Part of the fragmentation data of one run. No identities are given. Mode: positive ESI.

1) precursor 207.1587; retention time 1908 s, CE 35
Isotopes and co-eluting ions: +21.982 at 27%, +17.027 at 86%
mz=151.068 int=9999 / mz=133.089 int=4909 / mz=145.015 int=3125 / mz=89.007 int=2029 / mz=189.072 int=738

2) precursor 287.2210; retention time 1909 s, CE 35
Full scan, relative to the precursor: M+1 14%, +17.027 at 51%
mz=174.956 int=9999 / mz=269.077 int=8095 / mz=245.888 int=5922 / mz=224.948 int=5346 / mz=222.945 int=3886 / mz=270.060 int=3081 / mz=124.945 int=2815 / mz=186.886 int=2712 / mz=242.296 int=2156 / mz=203.077 int=2093 / mz=251.096 int=1838 / mz=214.208 int=1506 / mz=143.041 int=1081 / mz=215.249 int=1081 / mz=149.022 int=1080 / mz=188.972 int=1016 / mz=202.079 int=985 / mz=257.131 int=884 / mz=219.260 int=829 / mz=163.096 int=607 / mz=124.066 int=607 / mz=204.978 int=508

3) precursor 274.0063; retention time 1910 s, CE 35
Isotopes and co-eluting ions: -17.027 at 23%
mz=256.130 int=9999 / mz=255.147 int=7050 / mz=233.053 int=4519 / mz=229.121 int=4514 / mz=163.212 int=4250 / mz=217.138 int=3015 / mz=203.140 int=2766 / mz=253.275 int=2671 / mz=246.170 int=2500 / mz=177.165 int=2436 / mz=257.008 int=2398 / mz=190.019 int=2336 / mz=175.215 int=2276 / mz=201.000 int=2250 / mz=189.243 int=2026 / mz=229.907 int=1814 / mz=232.197 int=1555 / mz=228.155 int=1445 / mz=204.248 int=1400 / mz=123.090 int=1357 / mz=80.973 int=1339 / mz=211.243 int=1315

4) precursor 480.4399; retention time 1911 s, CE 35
mz=441.697 int=9999 / mz=461.816 int=8974 / mz=435.364 int=8461 / mz=149.033 int=6406 / mz=367.931 int=4921 / mz=434.015 int=4882

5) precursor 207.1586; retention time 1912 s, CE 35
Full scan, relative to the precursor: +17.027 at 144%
mz=150.943 int=9999 / mz=133.012 int=4938 / mz=145.107 int=2844 / mz=88.943 int=1471 / mz=189.156 int=996

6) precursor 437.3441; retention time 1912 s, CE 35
mz=392.096 int=9999 / mz=391.075 int=2348 / mz=394.818 int=446

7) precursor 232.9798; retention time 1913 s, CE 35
mz=191.769 int=9999 / mz=209.767 int=1893 / mz=217.912 int=1421 / mz=215.082 int=533 / mz=176.936 int=514

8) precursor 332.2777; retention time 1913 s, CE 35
mz=313.896 int=9999 / mz=291.101 int=5258 / mz=315.008 int=3510 / mz=273.005 int=3125 / mz=287.158 int=2464 / mz=303.036 int=1820 / mz=256.070 int=1354 / mz=283.253 int=1210 / mz=285.903 int=1123 / mz=254.989 int=809 / mz=311.365 int=778 / mz=296.160 int=749 / mz=140.895 int=672 / mz=240.992 int=641 / mz=296.954 int=522 / mz=251.150 int=493 / mz=197.054 int=463 / mz=223.242 int=420 / mz=168.953 int=402

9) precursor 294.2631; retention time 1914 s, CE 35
mz=249.001 int=9999

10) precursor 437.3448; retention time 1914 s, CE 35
mz=392.119 int=9999 / mz=391.130 int=2066 / mz=419.126 int=690 / mz=149.036 int=505 / mz=279.144 int=451

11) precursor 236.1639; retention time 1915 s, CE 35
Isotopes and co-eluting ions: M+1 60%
mz=166.032 int=9999 / mz=151.002 int=931

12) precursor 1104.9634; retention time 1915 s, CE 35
mz=1030.514 int=9999

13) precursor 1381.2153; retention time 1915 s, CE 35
mz=1214.148 int=9999

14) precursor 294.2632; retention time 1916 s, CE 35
mz=249.041 int=9999 / mz=275.919 int=489

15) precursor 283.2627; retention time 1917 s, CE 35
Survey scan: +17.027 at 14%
mz=265.185 int=9999 / mz=247.270 int=6176 / mz=134.879 int=1200 / mz=95.022 int=1166 / mz=123.105 int=1104 / mz=109.055 int=1080 / mz=267.062 int=847 / mz=176.970 int=827 / mz=149.053 int=821 / mz=97.043 int=709 / mz=163.131 int=617 / mz=120.951 int=602 / mz=213.155 int=595 / mz=268.077 int=581 / mz=107.100 int=525 / mz=185.055 int=437 / mz=191.090 int=415 / mz=265.885 int=403

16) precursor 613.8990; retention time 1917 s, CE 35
mz=489.106 int=9999 / mz=559.380 int=9442 / mz=597.227 int=7665 / mz=353.801 int=7309 / mz=605.040 int=5551 / mz=507.896 int=5190 / mz=602.917 int=4152 / mz=567.781 int=3818 / mz=579.904 int=3818

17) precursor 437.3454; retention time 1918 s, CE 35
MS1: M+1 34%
mz=391.954 int=9999 / mz=390.881 int=1098 / mz=279.965 int=437

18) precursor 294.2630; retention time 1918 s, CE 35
mz=249.061 int=9999

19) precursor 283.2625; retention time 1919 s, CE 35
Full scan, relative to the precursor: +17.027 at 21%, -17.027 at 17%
mz=265.186 int=9999 / mz=247.303 int=5698 / mz=135.112 int=2145 / mz=109.066 int=1858 / mz=95.048 int=1699 / mz=149.133 int=1435 / mz=241.122 int=1229 / mz=121.050 int=938 / mz=137.055 int=812 / mz=122.989 int=715 / mz=107.032 int=681 / mz=191.025 int=634 / mz=236.978 int=627 / mz=198.988 int=607 / mz=267.043 int=584 / mz=168.966 int=517 / mz=151.112 int=480 / mz=154.973 int=423

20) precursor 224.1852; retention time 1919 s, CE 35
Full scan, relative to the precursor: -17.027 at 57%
mz=207.039 int=9999 / mz=182.934 int=6240 / mz=207.990 int=1233 / mz=178.016 int=497

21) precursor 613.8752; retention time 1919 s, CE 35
mz=485.213 int=9999 / mz=567.320 int=8157 / mz=596.113 int=7515 / mz=595.393 int=7417 / mz=356.370 int=6868 / mz=397.889 int=6658 / mz=555.553 int=5237 / mz=268.214 int=3645

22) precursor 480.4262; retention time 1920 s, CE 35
mz=434.127 int=9999 / mz=299.184 int=4768 / mz=435.113 int=4533 / mz=340.012 int=3427 / mz=392.686 int=2898 / mz=443.842 int=2102

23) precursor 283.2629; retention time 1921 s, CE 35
mz=265.261 int=9999 / mz=247.138 int=3713 / mz=135.052 int=1990 / mz=109.036 int=1841 / mz=94.993 int=1747 / mz=241.252 int=1247 / mz=163.143 int=1047 / mz=123.017 int=986 / mz=121.081 int=983 / mz=151.154 int=959 / mz=149.008 int=922 / mz=111.024 int=643 / mz=97.121 int=594 / mz=225.065 int=574 / mz=124.996 int=507 / mz=81.066 int=487 / mz=267.043 int=466 / mz=106.914 int=446 / mz=165.125 int=443

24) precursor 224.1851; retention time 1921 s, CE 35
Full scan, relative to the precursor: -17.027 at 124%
mz=207.052 int=9999 / mz=182.897 int=8046 / mz=208.107 int=933

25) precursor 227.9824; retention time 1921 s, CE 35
mz=186.880 int=9999 / mz=209.158 int=1069 / mz=210.012 int=907

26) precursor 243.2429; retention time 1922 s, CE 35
mz=225.061 int=9999 / mz=198.214 int=6537 / mz=201.931 int=2981 / mz=173.109 int=2240 / mz=200.987 int=1799 / mz=168.956 int=1337 / mz=206.947 int=1136 / mz=155.070 int=917 / mz=233.931 int=851 / mz=215.187 int=802 / mz=226.908 int=738 / mz=225.978 int=726 / mz=227.885 int=663 / mz=161.128 int=651 / mz=175.108 int=589 / mz=183.075 int=479

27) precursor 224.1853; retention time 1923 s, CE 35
mz=206.993 int=9999 / mz=182.806 int=9027 / mz=207.946 int=1206 / mz=200.822 int=823 / mz=178.017 int=718

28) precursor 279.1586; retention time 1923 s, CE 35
mz=204.946 int=9999 / mz=148.905 int=3720 / mz=261.201 int=1151 / mz=237.814 int=891 / mz=243.148 int=685 / mz=166.894 int=588

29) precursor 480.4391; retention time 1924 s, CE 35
mz=418.786 int=9999 / mz=438.940 int=7143 / mz=461.996 int=6699 / mz=394.885 int=6132 / mz=434.476 int=4257 / mz=460.940 int=4253 / mz=298.920 int=3877 / mz=417.066 int=3393 / mz=451.427 int=2795

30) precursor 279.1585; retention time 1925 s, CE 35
mz=204.786 int=9999 / mz=149.038 int=2915 / mz=167.003 int=900 / mz=237.858 int=442

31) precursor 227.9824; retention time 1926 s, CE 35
mz=186.958 int=9999 / mz=210.038 int=1001 / mz=209.188 int=619 / mz=191.192 int=540

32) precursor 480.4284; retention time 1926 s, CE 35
mz=470.678 int=9999 / mz=463.160 int=9154 / mz=398.470 int=8202 / mz=435.094 int=6064 / mz=452.767 int=5429 / mz=411.334 int=5068 / mz=461.781 int=4904 / mz=452.083 int=4599 / mz=348.330 int=3994 / mz=376.158 int=2944 / mz=453.859 int=2873 / mz=394.187 int=2126 / mz=261.991 int=1742 / mz=238.982 int=1741 / mz=434.262 int=1592 / mz=394.975 int=1452 / mz=437.675 int=1442 / mz=438.980 int=1301 / mz=286.184 int=1147

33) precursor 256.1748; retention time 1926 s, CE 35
mz=239.184 int=9999 / mz=238.083 int=2323 / mz=130.093 int=660 / mz=215.072 int=450

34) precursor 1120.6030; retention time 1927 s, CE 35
mz=779.118 int=9999 / mz=990.176 int=4606 / mz=744.211 int=3701 / mz=450.875 int=2998

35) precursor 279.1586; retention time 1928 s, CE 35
mz=204.767 int=9999 / mz=149.030 int=2607 / mz=261.061 int=883 / mz=166.914 int=541 / mz=237.168 int=466

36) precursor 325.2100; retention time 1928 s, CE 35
mz=269.189 int=9999 / mz=268.179 int=4177 / mz=278.979 int=416

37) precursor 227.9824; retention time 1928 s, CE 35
mz=186.916 int=9999 / mz=210.141 int=673

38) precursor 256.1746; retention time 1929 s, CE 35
mz=239.144 int=9999 / mz=238.099 int=1983

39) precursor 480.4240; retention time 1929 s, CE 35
mz=439.817 int=9999 / mz=462.096 int=9989 / mz=410.688 int=9945 / mz=444.224 int=9628 / mz=381.189 int=8842 / mz=463.026 int=5991 / mz=439.061 int=5424 / mz=434.927 int=5395 / mz=385.206 int=5331 / mz=421.297 int=5244 / mz=350.329 int=4751 / mz=434.232 int=4104 / mz=370.172 int=3886 / mz=433.228 int=3881 / mz=348.914 int=3442

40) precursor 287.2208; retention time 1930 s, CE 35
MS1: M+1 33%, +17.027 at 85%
mz=269.172 int=9999 / mz=225.116 int=6562 / mz=199.176 int=5942 / mz=174.891 int=4431 / mz=270.027 int=2512 / mz=177.100 int=2455 / mz=245.940 int=2279 / mz=186.987 int=1770 / mz=226.986 int=1360 / mz=251.160 int=1323 / mz=241.078 int=1282 / mz=247.135 int=1199 / mz=217.055 int=1156 / mz=249.068 int=1146 / mz=203.086 int=1100 / mz=209.252 int=968 / mz=229.127 int=864 / mz=267.019 int=726 / mz=222.779 int=690 / mz=215.239 int=642 / mz=131.064 int=641 / mz=242.014 int=576

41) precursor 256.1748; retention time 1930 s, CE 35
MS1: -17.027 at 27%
mz=239.170 int=9999 / mz=238.011 int=1482 / mz=130.011 int=982 / mz=215.105 int=806

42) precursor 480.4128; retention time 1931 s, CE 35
mz=437.046 int=9999 / mz=463.206 int=9657 / mz=462.009 int=6288 / mz=434.173 int=5200 / mz=436.146 int=5043 / mz=158.936 int=2724 / mz=421.046 int=2344 / mz=441.797 int=2195 / mz=305.885 int=2096 / mz=464.671 int=1949 / mz=362.806 int=1828 / mz=177.120 int=1571

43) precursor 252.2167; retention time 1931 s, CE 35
mz=207.073 int=9999 / mz=211.000 int=3576 / mz=233.978 int=2312 / mz=235.158 int=659 / mz=150.974 int=493 / mz=229.037 int=479

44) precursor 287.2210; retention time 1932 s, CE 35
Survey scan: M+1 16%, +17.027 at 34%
mz=269.028 int=9999 / mz=174.852 int=6005 / mz=224.952 int=5322 / mz=245.818 int=3244 / mz=199.017 int=2622 / mz=242.189 int=2593 / mz=222.975 int=1949 / mz=241.183 int=1949 / mz=270.199 int=1756 / mz=123.008 int=1344 / mz=111.009 int=1268 / mz=229.241 int=1128 / mz=256.305 int=915 / mz=186.839 int=848 / mz=264.155 int=745 / mz=176.976 int=731 / mz=149.044 int=707 / mz=161.012 int=664 / mz=162.811 int=586 / mz=231.080 int=547 / mz=145.149 int=514 / mz=92.029 int=500

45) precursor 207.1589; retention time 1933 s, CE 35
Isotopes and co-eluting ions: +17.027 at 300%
mz=151.075 int=9999 / mz=133.005 int=5458 / mz=145.019 int=3720 / mz=88.994 int=2237 / mz=189.047 int=1149

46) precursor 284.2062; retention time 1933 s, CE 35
mz=239.157 int=9999 / mz=266.070 int=693

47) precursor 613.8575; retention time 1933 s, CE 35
mz=596.013 int=9999 / mz=573.086 int=7651 / mz=242.945 int=7421 / mz=562.521 int=5610 / mz=496.339 int=4575 / mz=499.822 int=3027 / mz=600.128 int=2488 / mz=355.206 int=1976

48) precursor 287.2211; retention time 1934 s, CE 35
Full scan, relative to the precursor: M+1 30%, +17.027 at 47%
mz=269.179 int=9999 / mz=174.983 int=9896 / mz=224.960 int=7929 / mz=228.866 int=6254 / mz=223.041 int=3615 / mz=203.057 int=2617 / mz=199.098 int=2595 / mz=189.082 int=2201 / mz=125.043 int=2021 / mz=224.000 int=1930 / mz=241.139 int=1765 / mz=259.167 int=1675 / mz=163.121 int=1642 / mz=160.995 int=1515 / mz=246.098 int=1369 / mz=214.141 int=1233 / mz=190.186 int=1198 / mz=269.926 int=1175 / mz=145.002 int=1129 / mz=226.860 int=1009 / mz=126.986 int=920 / mz=255.130 int=901

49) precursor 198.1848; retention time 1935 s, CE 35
mz=82.941 int=9999 / mz=96.953 int=9823 / mz=107.008 int=6650 / mz=81.007 int=6498 / mz=95.022 int=6161 / mz=120.989 int=5517 / mz=92.955 int=5190 / mz=110.943 int=4624 / mz=68.886 int=4585 / mz=99.965 int=3994 / mz=113.956 int=3879 / mz=128.119 int=2685 / mz=71.982 int=2522 / mz=78.940 int=2237 / mz=85.943 int=2176 / mz=66.938 int=2132 / mz=180.147 int=1919 / mz=156.917 int=1887 / mz=156.123 int=1770 / mz=163.129 int=1744 / mz=70.933 int=1629 / mz=125.045 int=1457

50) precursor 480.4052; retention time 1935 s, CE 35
mz=462.109 int=9999 / mz=439.095 int=8832 / mz=210.927 int=3410 / mz=444.203 int=3274 / mz=301.361 int=3076 / mz=410.161 int=3064 / mz=198.191 int=2517 / mz=433.899 int=1760 / mz=336.196 int=1608 / mz=439.712 int=1304

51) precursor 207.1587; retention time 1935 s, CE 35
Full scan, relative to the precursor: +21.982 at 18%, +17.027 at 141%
mz=151.049 int=9999 / mz=132.980 int=5087 / mz=145.061 int=2939 / mz=89.027 int=1891 / mz=189.077 int=1071

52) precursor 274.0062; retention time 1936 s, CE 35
mz=217.140 int=9999 / mz=256.229 int=8197 / mz=229.052 int=6396 / mz=255.091 int=5014 / mz=232.855 int=4123 / mz=215.080 int=3713 / mz=178.161 int=3674 / mz=143.904 int=3589 / mz=228.177 int=3562 / mz=147.059 int=3188 / mz=161.944 int=2959 / mz=175.173 int=2619 / mz=138.152 int=2442 / mz=218.267 int=2086 / mz=134.914 int=1976 / mz=245.019 int=1936 / mz=177.013 int=1860 / mz=127.122 int=1673 / mz=194.148 int=1632 / mz=160.090 int=1621 / mz=246.093 int=1540 / mz=203.141 int=1481

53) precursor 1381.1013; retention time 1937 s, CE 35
mz=1362.923 int=9999

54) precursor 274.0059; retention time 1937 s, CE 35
mz=233.010 int=9999 / mz=215.042 int=6996 / mz=203.170 int=6152 / mz=256.143 int=4716 / mz=229.118 int=4575 / mz=216.100 int=3664 / mz=192.118 int=3581 / mz=231.969 int=3022 / mz=228.151 int=2612 / mz=155.824 int=1930 / mz=131.050 int=1896 / mz=256.842 int=1726 / mz=146.985 int=1722 / mz=191.116 int=1514 / mz=165.108 int=1205 / mz=245.868 int=1204 / mz=159.140 int=1186 / mz=217.158 int=892

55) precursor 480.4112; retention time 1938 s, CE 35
mz=462.007 int=9999 / mz=368.028 int=1799 / mz=209.268 int=1681 / mz=434.895 int=1525 / mz=443.027 int=1305 / mz=443.900 int=1028 / mz=418.765 int=840 / mz=463.254 int=718 / mz=388.862 int=655 / mz=455.288 int=654 / mz=444.670 int=471

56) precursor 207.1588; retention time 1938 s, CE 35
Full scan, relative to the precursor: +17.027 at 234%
mz=151.037 int=9999 / mz=133.072 int=5258 / mz=145.011 int=2932 / mz=88.986 int=1997 / mz=189.027 int=1195

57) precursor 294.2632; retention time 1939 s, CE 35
mz=248.965 int=9999 / mz=275.975 int=491

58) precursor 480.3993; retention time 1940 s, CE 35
mz=439.153 int=9999 / mz=437.877 int=8168 / mz=463.121 int=6904 / mz=433.960 int=4633 / mz=462.066 int=3979 / mz=424.747 int=3903 / mz=441.432 int=3557 / mz=313.102 int=2435 / mz=399.188 int=2232 / mz=398.158 int=2142 / mz=393.819 int=2141 / mz=425.997 int=1848 / mz=437.099 int=1705 / mz=435.036 int=1406

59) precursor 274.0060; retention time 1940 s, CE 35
mz=256.144 int=9999 / mz=232.819 int=7026 / mz=229.058 int=6196 / mz=173.971 int=3950 / mz=246.090 int=2712 / mz=257.073 int=2345 / mz=217.136 int=2098 / mz=203.233 int=2053 / mz=218.120 int=1948 / mz=163.108 int=1942 / mz=150.169 int=1861 / mz=204.258 int=1836 / mz=145.041 int=1728 / mz=172.134 int=1304 / mz=187.093 int=1214 / mz=202.169 int=1203 / mz=139.057 int=1108 / mz=147.180 int=1001 / mz=242.196 int=785 / mz=137.012 int=775 / mz=175.131 int=760 / mz=122.905 int=732

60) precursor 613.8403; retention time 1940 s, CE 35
mz=597.101 int=9999 / mz=563.870 int=8734 / mz=595.945 int=6484 / mz=267.965 int=5136 / mz=183.994 int=4548 / mz=568.147 int=3623 / mz=530.378 int=3110 / mz=357.985 int=2451 / mz=355.318 int=1947 / mz=356.158 int=1605

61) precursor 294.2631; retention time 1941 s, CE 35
mz=249.108 int=9999 / mz=253.251 int=408

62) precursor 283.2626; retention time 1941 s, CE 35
mz=265.171 int=9999 / mz=247.293 int=4262 / mz=108.996 int=1899 / mz=94.870 int=1894 / mz=135.052 int=1463 / mz=177.154 int=1116 / mz=149.107 int=1064 / mz=242.147 int=809 / mz=123.041 int=669 / mz=165.095 int=589 / mz=151.132 int=553 / mz=121.091 int=464 / mz=267.080 int=447 / mz=169.135 int=444 / mz=107.051 int=437 / mz=80.957 int=414 / mz=163.137 int=413

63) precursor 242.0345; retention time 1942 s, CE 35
mz=200.879 int=9999 / mz=224.201 int=4921 / mz=223.282 int=3647 / mz=134.944 int=1208 / mz=123.108 int=1009 / mz=212.196 int=940 / mz=205.169 int=890 / mz=172.995 int=878 / mz=149.035 int=826 / mz=206.229 int=781 / mz=225.146 int=685 / mz=182.186 int=627 / mz=171.128 int=588 / mz=163.046 int=474 / mz=82.104 int=422 / mz=110.913 int=421

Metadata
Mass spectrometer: LTQ-FT (Thermo Fisher Scientific)
Sample: blank or medium control
Title: LC-MS analysis of parsley
Accession: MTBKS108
